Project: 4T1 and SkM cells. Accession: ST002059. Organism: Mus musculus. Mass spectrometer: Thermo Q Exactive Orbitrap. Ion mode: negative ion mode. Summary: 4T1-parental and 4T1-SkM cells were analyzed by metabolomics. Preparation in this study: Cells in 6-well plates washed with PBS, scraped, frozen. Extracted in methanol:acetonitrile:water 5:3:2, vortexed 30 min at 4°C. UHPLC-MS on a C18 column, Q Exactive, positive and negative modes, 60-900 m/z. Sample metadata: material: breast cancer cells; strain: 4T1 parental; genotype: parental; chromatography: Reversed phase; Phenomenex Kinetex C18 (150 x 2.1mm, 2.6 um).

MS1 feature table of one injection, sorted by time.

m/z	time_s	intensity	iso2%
210.078	210	1.2e4	-
156.056	210	1.1e4	-
237.089	210	1.1e4	-
125.899	210	1.1e4	-
188.093	210	1.1e4	-
198.041	210	1.0e4	-
123.030	210	9.7e3	-
133.040	210	9.4e3	-
162.078	210	9.4e3	-
134.059	210	9.3e3	-
185.057	210	8.0e3	-
181.051	210	7.8e3	-
216.089	210	7.8e3	-
183.030	210	7.1e3	-
239.105	210	7.1e3	-
169.015	210	6.9e3	-
221.058	210	6.3e3	-
134.054	210	6.1e3	-
266.116	210	6.0e3	-
157.015	210	5.8e3	-
133.059	210	5.1e3	-
121.059	210	4.9e3	-
177.041	210	4.9e3	-
215.105	210	4.8e3	-
148.014	210	4.7e3	-
264.100	210	4.6e3	-
119.060	210	4.5e3	-
561.438	210	4.3e3	-
100.960	210	4.2e3	-
122.023	210	3.9e3	-
371.138	210	3.8e3	-
339.200	211	4.0e4	-
512.361	211	2.7e4	-
617.482	211	1.7e4	-
99.924	211	1.4e4	-
69.008	211	1.4e4	-
677.449	211	5.5e3	-
395.293	211	5.4e3	-
137.966	211	3.9e3	-
647.306	211	3.5e3	-
117.019	211	2.1e4	-
196.010	211	5.2e3	-
99.924	212	1.5e4	-
153.021	213	3.9e3	-
305.023	213	3.5e3	-
479.224	214	5.0e3	-
595.422	214	4.9e3	-
421.148	214	4.5e3	-
79.956	214	4.1e3	-
537.383	214	3.5e3	-
551.363	214	2.8e3	-
347.094	214	2.7e3	-
511.358	215	8.9e4	-
593.373	215	3.0e4	-
678.553	215	2.5e4	-
679.548	215	2.3e4	-
125.899	215	1.2e4	-
419.152	215	9.8e3	-
570.331	215	4.9e3	-
144.991	215	4.0e3	-
198.975	215	3.7e3	-
785.669	215	3.7e3	-
405.304	215	3.4e3	-
113.988	215	3.2e3	-
844.607	215	3.0e3	-
235.100	215	2.8e3	-
248.080	215	5.7e4	-
164.046	215	5.5e3	-
180.989	215	4.5e3	-
254.221	215	2.8e3	-
571.326	216	4.9e3	-
146.907	216	3.2e3	-
157.025	216	3.1e3	-
341.174	216	7.3e4	-
677.550	216	5.2e4	-
99.924	216	2.0e4	-
569.329	216	1.2e4	-
680.550	216	1.2e4	-
445.239	216	1.1e4	-
755.527	216	9.1e3	-
116.893	216	3.7e3	-
487.268	216	2.7e3	-
443.242	217	2.9e4	-
110.898	217	6.9e3	-
547.422	217	6.3e3	-
108.038	217	5.6e3	-
426.187	217	4.5e3	-
393.278	217	2.4e3	-
393.296	217	1.4e4	-
161.099	217	5.6e3	-
185.154	217	3.8e3	-
343.171	218	2.7e4	-
306.201	218	6.6e3	-
297.280	218	4.8e3	-
757.526	218	3.9e3	-
147.030	219	3.8e4	-
120.019	219	3.5e4	-
144.056	219	1.2e4	-
125.899	219	7.5e3	-
119.035	219	6.9e3	-
